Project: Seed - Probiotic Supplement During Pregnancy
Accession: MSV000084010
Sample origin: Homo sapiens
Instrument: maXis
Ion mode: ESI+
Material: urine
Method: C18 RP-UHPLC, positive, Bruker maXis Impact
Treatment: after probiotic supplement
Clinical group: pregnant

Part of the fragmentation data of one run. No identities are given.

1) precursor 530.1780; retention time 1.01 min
188.0714  100 | 205.0987  18 | 146.0594  17 |
189.0769  11 | 261.0593  5 | 159.0883  5 |
243.0426  4 | 147.0621  4 | 469.1129  3 |
132.0786  3 | 182.9958  3 | 144.0791  2 |
206.0981  2 | 279.0664  2 | 132.0468  2

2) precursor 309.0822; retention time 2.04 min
180.0124  100 | 309.0834  34 | 265.0906  23 |
191.0403  13 | 224.0657  12 | 130.0504  11 |
216.0605  9 | 242.0964  9 | 247.0825  8 |
173.0311  8 | 241.0915  7 | 148.0389  7 |
242.0796  7 | 206.0283  6 | 180.0409  6 |
162.0230  5 | 181.0182  5 | 147.0513  5 |
163.0464  5 | 120.9972  5 | 152.0172  5

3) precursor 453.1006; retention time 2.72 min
277.0687  100 | 129.0514  15 | 278.0694  14 |
450.1886  6 | 137.0970  5 | 329.0982  4 |
114.0653  4 | 144.0442  4 | 259.0940  4 |
130.0661  3 | 330.2416  3 | 231.0993  3 |
173.0779  3

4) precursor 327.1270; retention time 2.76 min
280.0891  100 | 257.1219  79 | 281.0930  31 |
265.0666  31 | 275.1311  30 | 310.1022  28 |
277.0670  27 | 282.0874  21 | 256.1106  17 |
279.0670  16 | 258.1238  16 | 208.0302  14 |
292.0875  14 | 309.1198  14 | 294.0864  13 |
264.0599  11 | 298.0982  11 | 276.1317  10 |
327.1302  10 | 226.0421  10 | 246.1253  9 |
182.0528  8 | 267.0628  8 | 278.0758  8 |
152.0698  7 | 227.0501  6 | 312.0988  6 |
311.1049  6 | 231.1115  6 | 266.0693  6 |
296.0867  5 | 299.1029  5 | 252.0597  5 |
283.0790  5 | 214.0478  5 | 191.0801  5

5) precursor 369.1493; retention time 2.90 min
130.0653  100 | 176.0715  57 | 131.0681  10 |
177.0750  8 | 369.1519  7 | 193.1205  7 |
199.0217  6 | 217.0350  4 | 172.0780  3 |
163.0000  2 | 113.0247  2

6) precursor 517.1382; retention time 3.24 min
343.1214  100 | 314.0953  35 | 326.0956  21 |
345.1190  16 | 291.1255  15 | 344.1245  14 |
300.0800  11 | 323.0947  8 | 306.0687  8 |
316.0920  6 | 315.0978  5 | 327.0959  4 |
292.1301  3 | 328.0917  3 | 308.0676  3 |
290.1195  3 | 313.0862  2 | 325.0914  2 |
307.0719  2 | 294.0682  2 | 302.0780  2

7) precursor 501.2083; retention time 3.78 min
151.0767  100 | 323.1828  35 | 247.1318  28 |
325.1996  14 | 401.0606  13 | 152.0794  9 |
265.1441  8 | 245.1201  6 | 269.1938  6 |
159.1153  6 | 203.1045  6 | 141.0178  5 |
499.2320  5 | 175.0766  5 | 325.1523  5 |
286.0903  5 | 321.1062  4 | 383.0382  4 |
327.2115  4 | 175.1461  4

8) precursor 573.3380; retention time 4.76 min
257.2265  100 | 258.2308  23 | 283.2423  22 |
301.2534  18 | 141.0174  12 | 284.2480  7 |
302.2563  6 | 161.1347  6 | 147.1178  6 |
175.1473  5 | 135.1172  4 | 121.1038  3 |
177.0397  3 | 149.1330  3 | 255.2097  3 |
273.2195  2 | 259.2337  2 | 159.0294  2

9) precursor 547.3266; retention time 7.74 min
375.1738  100 | 431.2356  41 | 319.1095  30 |
376.1759  25 | 487.2982  18 | 509.2829  15 |
432.2399  12 | 377.1807  8 | 263.0492  6 |
320.1163  6 | 488.3003  3 | 393.1764  3 |
431.1891  3

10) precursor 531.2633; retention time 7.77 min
531.2619  100 | 375.1698  10 | 319.1146  7 |
431.2400  5 | 432.2409  4

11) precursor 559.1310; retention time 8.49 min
559.1313  100 | 357.0691  2

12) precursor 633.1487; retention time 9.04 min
633.1504  100 | 283.2616  2

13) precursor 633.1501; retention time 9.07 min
633.1498  100 | 357.0664  1 | 355.0695  1 |
223.0678  1

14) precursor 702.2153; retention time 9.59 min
644.0118  100 | 355.0704  46 | 223.0640  27 |
429.0929  21 | 341.0219  19 | 299.0567  18 |
359.0325  17 | 282.0487  15 | 357.0715  15 |
225.0409  13

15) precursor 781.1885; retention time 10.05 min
781.1873  100 | 357.0685  6 | 355.0682  5 |
356.0714  4 | 359.0305  3 | 299.0616  3 |
223.0620  2 | 358.0689  2 | 371.0999  2 |
361.0281  2 | 301.0635  2 | 342.0173  2 |
281.0478  2 | 373.1001  2 | 343.0164  1 |
300.0662  1 | 224.0643  1 | 372.1033  1 |
360.0287  1 | 266.9974  1 | 431.0851  1 |
283.0496  1 | 285.0102  1 | 225.0621  1 |
430.0874  1 | 227.0408  1 | 374.1112  1 |
225.0465  1 | 73.0454  1 | 341.0150  1 |
282.0501  1 | 432.0910  1 | 167.0568  1 |
287.0070  1 | 375.1068  1 | 415.0321  1

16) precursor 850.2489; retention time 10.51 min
355.0704  100 | 371.1026  39 | 356.0721  38 |
299.0627  33 | 359.0291  31 | 429.0884  26 |
223.0645  23 | 357.0687  22 | 281.0519  18 |
285.0111  17 | 372.1028  16 | 445.1201  14 |
341.0174  13 | 297.0848  11 | 430.0889  11 |
266.9991  10 | 300.0642  9 | 360.0279  8 |
373.0972  7 | 415.0388  7 | 431.0879  7 |
286.0092  7 | 149.0460  6 | 73.0473  5 |
361.0294  5 | 225.0434  5 | 221.0846  5 |
447.1214  5 | 446.1207  5 | 224.0643  5 |
358.0705  5 | 503.1072  4 | 342.0203  4 |
239.0939  4 | 343.0128  3 | 301.0639  3

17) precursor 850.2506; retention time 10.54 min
355.0714  100 | 356.0705  36 | 429.0891  33 |
371.1037  32 | 299.0612  22 | 223.0640  21 |
357.0680  19 | 359.0314  18 | 341.0191  15 |
445.1196  13 | 285.0067  12 | 281.0532  11 |
225.0419  11 | 372.1046  10 | 266.9992  10 |
343.0186  8 | 415.0342  8 | 283.0518  7 |
431.0885  7 | 430.0880  6 | 297.0867  5 |
360.0330  5 | 342.0165  5 | 358.0651  5 |
373.0927  4 | 301.0590  4 | 503.1087  4 |
300.0671  3 | 303.0156  3 | 446.1208  3 |
167.0591  3 | 149.0415  3 | 224.0638  3 |
504.1091  3 | 416.0347  3 | 239.0934  3

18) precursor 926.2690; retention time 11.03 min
355.0712  100 | 371.1022  45 | 429.0908  36 |
356.0708  35 | 299.0613  31 | 359.0293  25 |
357.0687  18 | 341.0168  16 | 285.0111  16 |
223.0649  16 | 445.1212  15 | 430.0895  15 |
372.1014  15 | 281.0535  13 | 360.0309  12 |
373.0997  11 | 300.0646  11 | 297.0826  11 |
267.0002  9 | 361.0258  7 | 431.0872  7 |
149.0455  6 | 446.1163  6 | 225.0448  6 |
415.0411  5 | 342.0203  5 | 432.0872  5 |
301.0618  5 | 343.0199  5 | 73.0477  5 |
224.0660  5 | 239.0948  4 | 447.1201  4 |
221.0873  4 | 358.0691  3 | 282.0529  3

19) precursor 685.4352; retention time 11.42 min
685.4354  100

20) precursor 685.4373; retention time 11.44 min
685.4357  100
